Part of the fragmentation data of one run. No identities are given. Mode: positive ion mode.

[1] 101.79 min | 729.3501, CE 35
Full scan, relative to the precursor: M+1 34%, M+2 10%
267.1554|21, 347.2397|12, 361.2269|26, 365.0537|14, 379.3389|29,
405.3919|14, 419.4807|22, 433.3845|15, 453.2913|21, 462.3170|14,
467.4964|42, 474.7386|15, 477.5609|17, 485.2398|16, 488.8019|12,
495.4580|27, 501.3813|27, 505.4739|15, 511.3948|15, 518.3528|12,
527.5649|17, 547.0627|33, 568.1002|15, 579.6295|14, 585.3381|29,
597.3043|45, 618.6669|27, 625.6204|11, 641.4670|40, 646.1541|16,
649.5900|10, 669.6847|47, 683.4548|47, 699.4433|14, 711.6466|100,
712.4502|15

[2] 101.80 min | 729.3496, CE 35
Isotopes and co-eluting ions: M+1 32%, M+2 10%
241.2762|27, 271.2207|9, 286.8731|8, 299.2020|26, 303.3519|11,
317.3449|12, 357.1082|7, 395.2678|8, 409.2159|7, 410.9575|20,
426.8756|8, 455.2084|8, 462.3587|15, 466.1677|7, 495.4363|22,
501.3227|7, 517.4915|17, 519.3360|15, 521.3228|10, 531.2905|47,
540.6722|11, 573.4025|7, 579.1547|9, 590.4385|10, 593.2098|9,
599.3715|100, 629.0782|12, 645.4804|10, 655.6094|19, 667.6650|8,
675.2446|12, 679.0888|12, 683.6891|12, 686.0193|21, 697.4653|8,
711.1918|89

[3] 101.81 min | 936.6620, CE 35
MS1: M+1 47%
567.4919|42, 597.7202|84, 624.1959|79, 709.7435|50, 722.6022|55,
765.1682|85, 847.7166|35, 877.5825|67, 890.9974|100, 918.8992|72

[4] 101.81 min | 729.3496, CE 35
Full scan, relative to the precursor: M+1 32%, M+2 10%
308.2571|28, 360.0613|17, 364.3458|30, 467.4578|19, 500.4783|13,
542.1330|11, 544.2951|40, 557.3094|13, 559.7470|17, 600.9897|16,
603.4059|9, 623.5303|13, 642.5143|15, 669.6942|33, 671.5798|18,
681.4838|13, 685.8671|14, 693.5389|28, 695.1334|24, 711.5640|100,
713.3104|39

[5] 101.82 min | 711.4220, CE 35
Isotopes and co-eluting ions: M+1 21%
207.1500|44, 208.0751|30, 209.0023|57, 219.0101|60, 220.0397|41,
221.0471|71, 222.0218|41, 223.1376|46, 224.1105|35, 234.8671|63,
236.0391|50, 237.0362|73, 251.0807|87, 252.0485|91, 253.0423|100,
254.0509|74, 263.0160|70, 263.9931|62, 264.9917|91, 266.0341|45,
267.0905|28, 279.0098|48, 280.1090|42, 294.7352|23, 296.8715|19,
308.0718|25, 309.1307|33, 322.9516|52, 324.1279|46, 325.1661|19,
350.9605|20, 352.9586|22, 366.8823|51, 368.0147|25, 603.1514|25,
604.0987|29

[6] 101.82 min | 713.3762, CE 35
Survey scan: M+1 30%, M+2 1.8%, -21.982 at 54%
237.2099|78, 451.3405|100

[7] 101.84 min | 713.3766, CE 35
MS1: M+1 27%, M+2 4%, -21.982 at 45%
252.9888|36, 264.9157|55, 267.1388|41, 451.4006|100

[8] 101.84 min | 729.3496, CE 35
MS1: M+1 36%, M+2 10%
242.7421|16, 249.1172|10, 254.1771|10, 264.7049|8, 271.2288|14,
286.7632|20, 310.8573|11, 328.1733|10, 348.3114|16, 377.4289|8,
402.4766|9, 450.2804|8, 453.1061|100, 465.2277|10, 467.5240|8,
494.2437|7, 519.2768|67, 520.7488|17, 529.6146|29, 535.0320|7,
543.9258|45, 544.5783|10, 567.6927|20, 575.5727|10, 576.4665|12,
589.5181|20, 643.2570|9, 645.0427|15, 663.3813|8, 673.7264|18,
685.3510|18, 687.4975|13, 694.2213|10, 703.5135|8, 712.8040|46,
713.5920|26

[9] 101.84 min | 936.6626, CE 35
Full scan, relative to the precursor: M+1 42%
262.8392|7, 295.1272|4, 317.1613|4, 319.2539|7, 417.1010|100,
418.9646|5, 431.1663|38, 435.0520|19, 447.1877|14, 449.1570|3,
458.5001|4, 489.0854|4, 557.4371|13, 562.3749|9, 568.7229|5,
575.3746|4, 609.5527|13, 623.7728|12, 658.3487|10, 659.2189|11,
667.1996|6, 669.3168|12, 671.1442|4, 675.7020|19, 685.5824|14,
686.4484|15, 690.6585|5, 751.7021|6, 795.7119|3, 855.2122|4,
863.1433|8, 876.2020|5, 877.6827|7, 879.7261|10, 919.4155|4

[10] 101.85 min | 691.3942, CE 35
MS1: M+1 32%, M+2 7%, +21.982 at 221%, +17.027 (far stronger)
225.2034|39, 286.9517|34, 339.2824|24, 367.3683|80, 413.3552|26,
419.4572|44, 529.2378|23, 532.8696|25, 535.3779|24, 618.6120|20,
619.6456|100, 672.5677|39, 673.4735|62

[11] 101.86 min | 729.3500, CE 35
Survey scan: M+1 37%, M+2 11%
243.2525|5, 251.2504|8, 255.0787|7, 256.1430|8, 286.9514|11,
343.0308|6, 407.3415|10, 453.4232|39, 464.5601|10, 467.5325|12,
502.3799|12, 505.3852|7, 512.0537|11, 519.3911|100, 542.4492|7,
572.3868|6, 583.4576|13, 589.8785|21, 601.8727|7, 624.3752|6,
631.5303|5, 635.4021|13, 643.2316|11, 647.6866|8, 657.2051|10,
662.9639|15, 665.6018|5, 668.9601|12, 670.2092|13, 671.4160|10,
673.6813|17, 694.6995|9, 703.2818|9, 712.4648|48, 713.2161|24,
714.1370|12

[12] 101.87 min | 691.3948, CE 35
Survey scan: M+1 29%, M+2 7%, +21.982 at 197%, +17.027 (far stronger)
233.1047|59, 303.6705|39, 307.3385|41, 310.1882|32, 362.8991|48,
381.4358|36, 434.4003|100, 473.2750|27, 531.7291|32, 542.4859|28,
550.0562|57, 559.3781|43, 610.5673|49, 631.4615|41, 644.7526|28,
645.9354|34, 655.7609|41, 673.3593|86

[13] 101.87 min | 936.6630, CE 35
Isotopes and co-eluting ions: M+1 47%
261.2815|13, 373.3927|15, 417.0885|98, 431.0054|94, 433.4688|12,
435.1330|9, 437.2775|22, 449.2452|12, 451.2903|22, 458.4249|39,
472.2261|9, 521.6278|18, 527.3201|16, 653.4813|11, 659.7806|30,
663.0208|35, 671.7325|82, 685.2579|40, 697.4895|15, 723.5465|13,
724.4766|43, 740.7687|9, 766.0703|11, 849.4240|28, 879.6094|22,
890.5327|28, 893.5654|27, 918.5964|18, 919.8846|100

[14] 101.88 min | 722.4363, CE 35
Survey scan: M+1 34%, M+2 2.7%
207.0485|24, 218.9538|37, 221.1128|87, 235.2801|25, 238.8884|10,
251.0532|49, 263.0138|100, 264.9916|16, 295.1257|25, 297.2014|18,
301.2990|14, 307.3557|15, 309.3004|10, 354.0731|13, 363.2834|23,
368.6745|12, 381.0673|12, 392.2880|10, 394.8799|14, 415.3875|9,
467.9756|11, 521.4702|19, 533.5024|11, 540.5232|8, 549.3403|11,
610.4575|8, 633.6650|13, 662.5428|9, 663.2530|21, 668.5667|9,
672.9545|22, 677.7333|11, 687.1946|8, 689.3071|8, 703.6968|19,
704.8090|34

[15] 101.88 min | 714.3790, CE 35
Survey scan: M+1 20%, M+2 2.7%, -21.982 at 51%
713.4516|100, 714.4242|19

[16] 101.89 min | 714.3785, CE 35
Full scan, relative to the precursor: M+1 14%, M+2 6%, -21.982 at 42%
713.3674|100, 714.4355|21

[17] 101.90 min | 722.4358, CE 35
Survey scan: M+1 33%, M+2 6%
205.0511|6, 207.0744|14, 218.9189|30, 221.0937|86, 232.9724|12,
235.0000|39, 251.0647|100, 253.0797|6, 263.0526|85, 278.8963|14,
295.0086|19, 307.2153|11, 309.2172|9, 322.9267|18, 337.0422|6,
338.8203|11, 365.0007|10, 453.2579|9, 465.4574|6, 471.3632|10,
478.3710|7, 497.3430|15, 548.3762|13, 580.6624|9, 587.0899|10,
600.9423|6, 606.6458|9, 648.1494|8, 659.5153|6, 663.0797|32,
677.2775|6, 690.3535|6, 691.4221|11, 704.2778|15, 705.0778|10,
705.7330|6

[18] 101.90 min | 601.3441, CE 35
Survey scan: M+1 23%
178.8676|12, 209.0334|22, 229.1881|37, 250.2242|52, 262.9706|19,
264.7745|25, 292.3276|24, 307.2330|28, 313.0312|34, 319.2225|30,
335.1731|16, 343.7032|12, 360.2739|13, 373.0870|27, 390.9824|8,
395.9437|14, 403.0614|16, 411.3606|100, 413.1900|11, 418.4725|50,
441.0991|11, 469.4525|14, 513.3232|11, 519.5246|30, 543.2603|61,
543.8681|35, 550.3543|12, 557.7547|22, 564.5427|19, 582.1842|16,
582.8121|61, 583.7604|18

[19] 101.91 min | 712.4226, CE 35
206.8027|14, 208.9582|19, 218.8851|24, 220.0776|26, 220.9746|22,
222.0316|35, 223.0385|23, 224.0468|15, 235.0404|34, 236.1353|22,
237.0776|25, 251.0621|40, 251.9567|53, 253.0097|100, 254.1659|27,
263.1263|18, 264.0599|23, 265.0436|43, 265.9902|27, 278.7757|17,
281.0636|25, 296.8344|22, 309.0467|14, 309.9340|21, 322.8975|27,
323.9707|29, 325.0905|15, 351.1668|28, 367.1179|17, 367.8248|23,
369.0165|29, 411.9046|14, 451.3743|41, 603.1416|26, 611.4329|16,
694.2845|17

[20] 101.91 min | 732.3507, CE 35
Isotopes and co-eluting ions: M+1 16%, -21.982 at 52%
333.1208|5, 343.2407|10, 351.2400|4, 355.0526|4, 444.0914|6,
447.1232|11, 453.3178|40, 454.3012|29, 481.2717|6, 491.3581|9,
514.4995|11, 519.3713|100, 520.5814|13, 523.0831|8, 551.3482|14,
590.5236|5, 593.3751|15, 598.5771|9, 625.6440|4, 628.4473|6,
629.6069|4, 638.4072|7, 643.6579|4, 657.5812|5, 663.2578|5,
669.7656|6, 670.4894|11, 673.6355|34, 675.8250|4, 687.5151|19,
713.1651|3, 713.8754|10, 714.6571|5

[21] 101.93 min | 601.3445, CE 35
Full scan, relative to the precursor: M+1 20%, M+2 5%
173.0229|9, 203.0635|9, 235.1841|7, 253.2383|15, 273.2516|16,
289.1914|18, 318.0262|30, 323.3827|8, 324.3050|8, 331.2285|16,
338.4141|8, 339.3494|9, 366.3234|11, 369.3038|7, 386.3105|13,
402.4379|7, 410.2771|11, 411.2018|76, 413.1428|6, 420.8239|8,
462.7056|12, 473.5052|12, 509.2601|9, 517.1740|9, 539.5202|14,
545.4972|38, 555.7349|12, 557.5732|21, 564.5786|9, 565.3447|26,
566.6116|7, 567.6544|8, 573.6562|6, 582.4468|9, 583.4991|100,
584.6844|6

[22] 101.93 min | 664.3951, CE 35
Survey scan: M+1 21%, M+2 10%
495.4261|2, 496.3489|6, 551.2489|19, 552.2651|50, 607.5258|38,
608.4473|100, 645.6440|1, 646.9034|1

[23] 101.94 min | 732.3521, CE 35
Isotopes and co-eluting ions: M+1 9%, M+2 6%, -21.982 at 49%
245.1916|5, 335.2905|8, 353.3843|5, 369.0996|11, 391.3438|8,
402.1384|9, 417.2866|5, 453.4171|100, 454.9598|6, 507.6669|8,
518.3339|4, 519.5324|58, 520.4769|24, 539.0500|7, 547.3647|6,
570.5858|4, 577.5141|7, 582.8735|9, 596.7972|9, 597.8555|4,
599.2424|4, 605.7734|7, 627.3192|5, 637.2132|4, 643.5523|11,
644.7190|10, 657.3188|4, 669.2452|14, 671.2953|10, 673.7808|32,
674.4761|4, 677.6179|8, 684.8270|4, 695.9614|12, 713.4872|30,
715.1759|5

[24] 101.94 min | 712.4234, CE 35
207.2267|17, 208.0937|47, 209.1138|59, 210.1633|20, 219.1502|22,
219.9534|25, 221.1815|39, 223.1846|25, 224.1398|27, 234.9930|64,
236.0642|27, 236.9860|36, 238.1892|18, 251.0112|68, 252.0269|55,
253.0476|100, 254.0644|60, 263.0616|29, 264.0462|57, 265.1543|68,
266.0333|38, 267.0482|30, 279.0623|17, 279.8171|36, 281.0587|47,
297.0972|24, 308.9411|41, 325.0234|20, 368.1772|29, 369.1855|39,
412.1850|19, 451.2680|66, 599.4494|19, 603.0566|20, 655.4869|20,
666.5821|22

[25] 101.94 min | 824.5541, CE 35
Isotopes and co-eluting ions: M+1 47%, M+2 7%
255.2761|7, 264.9227|11, 291.1351|17, 309.2696|13, 311.2543|17,
329.2578|15, 343.0629|8, 425.3388|8, 435.4679|9, 461.4520|13,
503.4600|6, 506.5497|15, 525.5949|11, 575.4197|9, 577.9542|11,
581.6848|11, 599.4430|45, 624.5881|13, 625.6083|8, 641.3261|11,
661.3553|100, 665.7247|10, 671.9395|9, 679.7357|11, 706.5488|13,
718.4606|7, 724.3140|9, 726.2430|8, 764.4948|14, 765.5688|7,
766.6669|13, 781.6635|7, 789.3840|7, 805.2374|12, 806.3721|47,
808.1121|8

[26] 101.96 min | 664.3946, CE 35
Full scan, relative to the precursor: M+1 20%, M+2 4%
191.0410|9, 207.0314|11, 219.0128|16, 221.0374|7, 234.9532|16,
237.1299|3, 251.0809|24, 263.0513|20, 264.9942|2, 278.9849|8,
294.8578|8, 307.1256|3, 309.0645|2, 322.9356|12, 338.9506|1,
350.4138|1, 351.1068|3, 365.0667|1, 367.0300|5, 385.1406|1,
394.3952|1, 412.7076|1, 495.2295|4, 496.1144|2, 551.1938|42,
552.2745|21, 556.5486|4, 607.2634|100, 608.2791|39

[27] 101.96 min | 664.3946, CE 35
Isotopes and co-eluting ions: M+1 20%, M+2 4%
207.0831|47, 208.1672|7, 218.9582|23, 220.0737|17, 221.1912|19,
222.0406|17, 235.0904|26, 235.9191|21, 251.0985|29, 252.0896|21,
263.0787|35, 264.0679|58, 279.0873|23, 281.8993|5, 295.2053|7,
296.1149|7, 306.9737|10, 324.0292|31, 366.4037|10, 367.7427|13,
394.0790|6, 414.0321|6, 426.0090|9, 441.2518|10, 497.3968|13,
551.0439|8, 552.0733|20, 553.3128|62, 557.3237|10, 558.0488|10,
605.1151|10, 607.4868|22, 608.2574|17, 609.4024|100, 619.6823|14,
647.4055|23

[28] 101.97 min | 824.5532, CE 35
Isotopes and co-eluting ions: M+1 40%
243.2331|17, 279.2566|12, 285.1743|46, 291.2723|36, 309.2988|26,
347.0141|12, 365.2223|21, 432.9230|12, 463.0218|13, 477.3011|25,
512.3197|21, 529.5393|13, 548.7210|11, 549.5840|13, 594.1505|15,
598.9996|40, 599.6620|84, 615.9892|16, 661.5632|100, 664.8354|12,
669.6119|36, 684.3384|10, 686.7344|15, 690.2579|15, 716.7781|18,
720.3262|22, 725.2980|12, 736.5058|15, 746.6323|14, 751.2427|13,
766.4985|64, 777.9877|23, 782.0965|23, 790.6658|30, 806.2042|45,
807.4178|34

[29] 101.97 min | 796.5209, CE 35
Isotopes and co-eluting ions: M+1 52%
263.1728|55, 285.1747|30, 412.2145|33, 415.3304|29, 455.0487|26,
464.4427|29, 474.1185|34, 482.5058|56, 489.4767|25, 497.5762|25,
507.3759|30, 508.3489|29, 517.4153|32, 519.3330|30, 528.2963|61,
548.9806|25, 559.5263|30, 577.4353|42, 578.3078|54, 579.9392|34,
599.3260|100, 660.8225|46, 662.5958|39, 669.5368|53, 682.8671|31,
684.8474|37, 686.5548|37, 693.2665|43, 708.6440|25, 722.2946|75,
729.6070|53, 735.1079|40, 736.5064|33, 738.3181|29, 743.8305|25,
779.0563|71

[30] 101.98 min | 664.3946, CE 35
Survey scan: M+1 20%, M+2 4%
230.9834|6, 252.1801|3, 381.2210|4, 394.9581|10, 396.7569|5,
405.4987|13, 442.1964|11, 553.0644|14, 554.5386|11, 610.2974|100,
610.9396|9, 648.7025|30

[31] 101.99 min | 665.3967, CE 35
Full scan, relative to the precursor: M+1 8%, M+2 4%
191.0317|52, 202.8618|5, 206.9729|58, 208.1045|5, 219.0053|74,
219.9823|8, 221.0230|34, 221.9987|4, 234.8954|92, 235.9243|6,
237.1127|9, 249.0272|4, 251.0538|100, 252.1328|13, 263.0562|89,
264.0984|10, 265.0506|12, 278.9321|40, 294.9226|32, 306.9255|24,
309.0818|7, 321.2014|6, 323.0244|61, 338.7954|4, 350.8611|16,
364.9963|6, 366.9676|32, 367.9168|4, 368.8231|4, 394.7848|8,
412.7393|11, 552.3583|10, 556.7618|28, 557.9710|4, 607.6044|7,
608.3768|29

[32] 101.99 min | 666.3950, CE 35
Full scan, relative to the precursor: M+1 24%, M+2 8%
190.9359|42, 192.0289|18, 193.1223|18, 207.0789|40, 208.0536|28,
209.0304|41, 219.1325|63, 220.0604|23, 220.9110|60, 223.1694|16,
235.0834|100, 235.9583|21, 236.8847|18, 250.9689|72, 252.0255|42,
253.0465|66, 263.1931|46, 265.1199|91, 266.8207|8, 278.8167|30,
280.0013|19, 280.8671|44, 294.9713|23, 295.8867|8, 296.8559|13,
306.7919|9, 309.2858|20, 310.9393|16, 322.9270|39, 324.0283|34,
325.1855|16, 352.0131|7, 364.7684|8, 366.7936|24, 368.7899|14,
553.0573|10

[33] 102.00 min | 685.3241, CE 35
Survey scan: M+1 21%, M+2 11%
220.7507|25, 225.8552|28, 331.1327|100, 351.2884|52, 405.2093|21,
425.5049|31, 428.3389|23, 429.2661|34, 431.2439|20, 434.3365|32,
465.0544|37, 477.2170|23, 509.3687|28, 513.3206|40, 522.6730|33,
537.2879|41, 543.5051|33, 554.2920|21, 571.7761|58, 579.5042|58,
585.4183|31, 591.5743|22, 602.8903|25, 603.6548|24, 610.2538|32,
611.4302|22, 625.4437|89, 626.4814|26, 631.3552|26, 635.6679|26,
648.9273|43, 654.1148|26, 655.4418|68, 666.4221|38, 667.6106|87,
668.2214|23

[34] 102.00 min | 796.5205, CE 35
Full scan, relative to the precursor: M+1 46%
279.0508|23, 309.0652|45, 314.8985|17, 353.2300|18, 379.2555|15,
391.2344|16, 411.2566|23, 451.5071|20, 497.0346|19, 522.1686|41,
524.1722|22, 545.4184|15, 581.4133|29, 584.1357|15, 599.5665|100,
606.5341|35, 622.4882|17, 625.6453|17, 662.2660|33, 665.3571|35,
692.6367|15, 699.2325|17, 700.3469|18, 703.3088|19, 718.0313|21,
729.2538|26, 729.9600|37, 731.0961|20, 735.7094|18, 738.7255|31,
743.5222|16, 753.8713|23, 761.5038|26, 765.3192|22, 766.3893|52,
778.6088|58

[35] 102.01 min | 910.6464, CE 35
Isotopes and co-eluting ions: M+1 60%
415.1916|29, 602.4023|73, 633.4484|37, 655.5726|44, 661.5387|38,
747.1552|42, 777.0279|92, 781.1254|100, 848.6263|29, 892.7011|49,
893.9228|30

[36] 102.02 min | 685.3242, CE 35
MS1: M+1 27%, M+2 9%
205.2290|46, 210.9467|20, 255.0974|42, 281.2230|27, 283.1597|41,
317.2504|20, 333.1559|25, 341.1002|51, 366.9503|26, 373.0026|25,
381.2865|20, 406.4012|28, 407.3625|53, 421.3364|61, 423.0695|22,
429.1196|58, 430.2404|54, 439.2758|22, 453.2410|43, 454.5257|42,
472.9907|19, 475.6716|30, 479.1686|100, 500.1373|96, 501.5539|23,
504.5842|56, 533.5159|48, 551.4305|38, 573.7879|33, 585.4171|20,
619.9348|23, 639.5035|26, 649.3127|39, 666.6871|56, 667.3238|40,
668.0403|23

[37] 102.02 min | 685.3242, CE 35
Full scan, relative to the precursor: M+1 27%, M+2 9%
245.1523|24, 283.1709|39, 284.2938|16, 321.0038|37, 325.3613|25,
341.2948|39, 349.1274|17, 357.4248|34, 365.3005|77, 389.3539|17,
399.2372|14, 411.2076|22, 479.1660|11, 499.2588|45, 513.3803|34,
525.6420|41, 527.6032|14, 534.9720|35, 569.5481|33, 602.9449|31,
625.4645|99, 626.5172|68, 628.2543|36, 628.9004|18, 639.8851|16,
641.7848|26, 651.2276|28, 667.7595|100

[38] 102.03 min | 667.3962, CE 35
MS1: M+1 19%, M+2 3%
191.0556|52, 191.9648|25, 207.1475|47, 208.1202|21, 208.9442|41,
218.9412|25, 220.0354|46, 220.9048|65, 222.1696|38, 224.0448|22,
234.9870|89, 235.9805|68, 237.1033|46, 251.0407|52, 252.0255|63,
253.0359|100, 254.1262|28, 263.0286|55, 264.0754|39, 265.0088|71,
266.0106|31, 278.8166|26, 279.8793|20, 280.8997|21, 296.0858|22,
296.9084|20, 309.0116|25, 322.8396|62, 323.8929|45, 324.9957|55,
352.7496|18, 367.0170|23, 368.2199|30, 369.1982|20, 559.9688|26,
649.3538|40

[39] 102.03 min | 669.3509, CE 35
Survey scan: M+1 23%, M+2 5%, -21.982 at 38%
209.0534|40, 236.9792|51, 253.0322|50, 253.8505|36, 265.1217|39,
325.1281|57, 353.0797|34, 407.3553|100

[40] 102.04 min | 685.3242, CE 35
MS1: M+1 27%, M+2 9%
245.1705|12, 249.2326|18, 283.0873|6, 299.2477|6, 315.1736|8,
331.2288|29, 383.6870|7, 397.3334|22, 415.3629|29, 418.3712|18,
441.3068|14, 449.6617|14, 467.1766|7, 476.8202|18, 481.5643|29,
495.3960|12, 499.5698|6, 501.1572|7, 509.7317|10, 515.3663|6,
519.7018|11, 521.6827|5, 529.7913|11, 533.3607|9, 543.6744|5,
573.4551|10, 588.8807|16, 595.4366|21, 613.5784|15, 627.4608|31,
628.6237|7, 629.6000|38, 643.3433|17, 655.2455|19, 668.5518|21,
669.3422|100

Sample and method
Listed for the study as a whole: Petroselinum crispum, blank sample
Mass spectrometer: LTQ-FT (Thermo Fisher Scientific)
This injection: tissue: shoot; organism: Petroselinum crispum; treatment: greenhouse grown, 34S labeled
Title: LC-MS analysis of parsley
